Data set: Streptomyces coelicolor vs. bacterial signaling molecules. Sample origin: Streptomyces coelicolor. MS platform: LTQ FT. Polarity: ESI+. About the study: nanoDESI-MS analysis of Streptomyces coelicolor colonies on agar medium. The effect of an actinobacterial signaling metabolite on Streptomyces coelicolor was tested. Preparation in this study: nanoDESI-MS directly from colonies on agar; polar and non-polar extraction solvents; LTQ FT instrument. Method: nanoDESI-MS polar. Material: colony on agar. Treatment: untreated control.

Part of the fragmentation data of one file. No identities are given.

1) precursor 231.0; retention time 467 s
Tall (>40%): 114.9	158.9	184.0	212.0	213.0 | Medium (10-40%): 69.8	85.9	115.9	140.9	185.0	186.0	214.1 | Short (<10%): 112.9	116.8	126.9	159.9	172.0	182.1	187.0	189.1	203.0	220.9	221.7

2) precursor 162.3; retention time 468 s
Tall (>40%): 59.9	102.8	142.9	143.9 | Medium (10-40%): 101.9	114.9	132.9 | Short (<10%): 89.9	100.9	115.8	117.9	119.9	130.0	133.9	144.9

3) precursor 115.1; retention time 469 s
Tall (>40%): 55.9 | Medium (10-40%): 82.8	84.9	86.0 | Short (<10%): 69.9

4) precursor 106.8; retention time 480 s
Tall (>40%): 59.8 | Medium (10-40%): 78.9	87.9 | Short (<10%): 94.2	95.4

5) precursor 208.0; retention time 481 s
Tall (>40%): 189.0	189.9 | Medium (10-40%): 162.0	179.1	181.0	191.0	192.1 | Short (<10%): 83.8	125.0	135.1	136.0	136.9	138.0	147.0	148.9	150.9	153.0	160.9	163.0	164.0	165.0	166.0	177.8	180.0	198.0	198.5	199.2

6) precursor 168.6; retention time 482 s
Tall (>40%): 119.9	121.9	150.9	151.9 | Medium (10-40%): 94.9	120.9	123.9	140.9	150.0 | Short (<10%): 69.9	122.9	125.9	139.1	140.1	158.4	158.9

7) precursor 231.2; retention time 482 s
Tall (>40%): 114.9	158.9	184.0	212.0	213.0 | Medium (10-40%): 69.8	85.9	115.9	141.0	185.1	186.0	214.0 | Short (<10%): 112.9	116.9	118.0	126.9	160.0	172.0	182.0	187.0	188.0	221.3	222.3

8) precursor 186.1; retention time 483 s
Tall (>40%): 59.8	126.8	169.1 | Medium (10-40%): 86.0	140.0	150.1	166.9	167.9	170.0 | Short (<10%): 69.9	72.0	91.0	96.9	127.8	128.9	138.9	141.8	143.9	157.1

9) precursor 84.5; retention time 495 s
Tall (>40%): 55.7	56.7	66.9

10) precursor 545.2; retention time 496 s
Tall (>40%): 527.2 | Medium (10-40%): 227.1	303.2	319.3	331.1	345.2	365.0	427.2	526.2	528.2	535.4 | Short (<10%): 230.0	244.1	316.2	364.0	385.3	397.2	398.2	399.1	413.2	445.2	447.2	485.1	500.3	501.2	502.2	509.2	534.7

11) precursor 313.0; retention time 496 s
Tall (>40%): 197.0	294.1	295.2 | Medium (10-40%): 132.0	194.9	266.0	267.0	268.1	269.2	285.1	296.0	303.0	303.7 | Short (<10%): 180.0	183.1	213.1	215.1	223.1	240.1	252.0	253.0	276.1	277.1	282.2	284.3	285.9	289.9	304.5

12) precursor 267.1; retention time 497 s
Tall (>40%): 162.1	222.1	222.9	238.2	239.0	240.1	248.2	249.3	250.2 | Medium (10-40%): 84.1	133.9	135.0	152.0	179.8	184.1	188.0	193.0	197.2	205.0	207.1	211.2	220.0	224.1	236.1	237.1	257.2 | Short (<10%): 80.9	108.9
